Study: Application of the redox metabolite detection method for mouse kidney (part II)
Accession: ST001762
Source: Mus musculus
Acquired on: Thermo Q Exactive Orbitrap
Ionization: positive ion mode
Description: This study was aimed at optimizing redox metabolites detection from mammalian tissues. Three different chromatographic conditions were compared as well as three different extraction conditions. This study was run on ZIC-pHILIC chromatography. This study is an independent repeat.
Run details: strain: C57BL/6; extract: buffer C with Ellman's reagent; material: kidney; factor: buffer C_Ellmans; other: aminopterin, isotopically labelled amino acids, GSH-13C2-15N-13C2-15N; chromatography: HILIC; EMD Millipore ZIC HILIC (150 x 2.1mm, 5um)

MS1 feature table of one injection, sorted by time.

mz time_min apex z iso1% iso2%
141.091 9.44 8.3e4 - - -
139.018 9.44 7.4e4 - - -
155.043 9.47 7.9e5 - - -
230.113 9.47 7.5e5 - - -
191.066 9.47 6.2e5 - - -
255.095 9.47 4.2e5 - - -
169.986 9.47 3.6e5 - - -
221.003 9.47 2.4e5 - - -
537.042 9.47 2.2e5 - - -
356.156 9.47 2.0e5 - - -
237.108 9.47 1.9e5 - - -
337.143 9.47 1.8e5 - - -
272.171 9.47 1.8e5 - - -
244.165 9.47 1.6e5 - - -
473.120 9.47 1.4e5 - - -
238.092 9.47 1.3e5 - - -
178.131 9.47 1.2e5 - - -
246.181 9.47 1.2e5 - - -
214.032 9.47 1.2e5 - - -
544.457 9.47 1.1e5 - - -
226.180 9.47 9.1e4 - - -
159.149 9.47 7.8e4 - - -
326.108 9.49 6.5e5 - - -
290.087 9.49 2.0e5 - - -
232.043 9.49 2.0e5 - - -
308.097 9.49 1.6e5 - - -
284.197 9.49 1.5e5 - - -
271.069 9.49 1.4e5 - - -
163.071 9.49 1.2e5 - - -
157.134 9.49 1.2e5 - - -
213.048 9.49 1.0e5 - - -
202.071 9.49 9.1e4 - - -
407.269 9.49 7.8e4 - - -
281.097 9.49 7.7e4 - - -
150.112 9.49 7.3e4 - - -
249.108 9.52 8.0e5 1 10 -
365.105 9.52 4.5e5 - - -
348.090 9.52 3.1e5 - - -
146.165 9.52 1.7e5 - - -
382.077 9.52 1.5e5 - - -
147.113 9.52 1.1e5 - - -
267.108 9.52 1.1e5 - - -
196.073 9.52 9.3e4 - - -
552.190 9.52 7.1e4 - - -
204.134 9.54 3.3e5 - - -
372.151 9.54 3.2e5 - - -
168.044 9.54 2.8e5 - - -
241.079 9.54 2.2e5 - - -
377.050 9.54 2.0e5 - - -
273.155 9.54 2.0e5 - - -
291.095 9.54 1.5e5 - - -
198.089 9.54 1.5e5 - - -
231.134 9.54 1.4e5 - - -
382.124 9.54 1.3e5 - - -
329.193 9.54 1.2e5 - - -
260.074 9.54 1.2e5 - - -
939.924 9.54 1.1e5 - - -
399.250 9.54 1.1e5 - - -
285.155 9.54 1.1e5 - - -
190.082 9.54 9.8e4 - - -
276.119 9.54 9.4e4 - - -
226.116 9.54 8.2e4 - - -
529.117 9.54 7.7e4 - - -
284.099 9.54 7.5e4 - - -
331.161 9.54 6.8e4 - - -
175.108 9.54 6.8e4 - - -
361.101 9.57 4.8e5 - - -
180.087 9.57 4.4e5 - - -
228.098 9.57 3.0e5 - - -
285.105 9.57 3.0e5 - - -
192.138 9.57 1.1e5 - - -
214.180 9.57 9.5e4 - - -
353.120 9.57 8.8e4 - - -
305.134 9.57 8.4e4 - - -
110.071 9.59 1.7e5 - - -
250.051 9.59 1.4e5 - - -
171.100 9.59 1.3e5 - - -
339.077 9.59 1.3e5 - - -
320.145 9.59 9.4e4 - - -
232.169 9.59 8.5e4 - - -
371.042 9.61 5.5e5 1 19 -
192.024 9.61 5.0e5 - - -
148.051 9.61 4.8e5 - - -
87.044 9.61 4.8e5 - - -
170.092 9.61 4.3e5 - - -
194.058 9.61 4.3e5 - - -
165.088 9.61 3.8e5 - - -
302.098 9.61 3.3e5 - - -
157.080 9.61 3.2e5 - - -
258.124 9.61 2.5e5 - - -
297.144 9.61 1.9e5 - - -
186.016 9.61 1.8e5 - - -
731.277 9.61 1.8e5 - - -
333.165 9.61 1.7e5 - - -
247.165 9.61 1.4e5 - - -
290.134 9.61 1.1e5 - - -
138.055 9.61 1.1e5 - - -
317.170 9.61 1.1e5 - - -
206.102 9.61 1.1e5 - - -
241.154 9.61 1.0e5 - - -
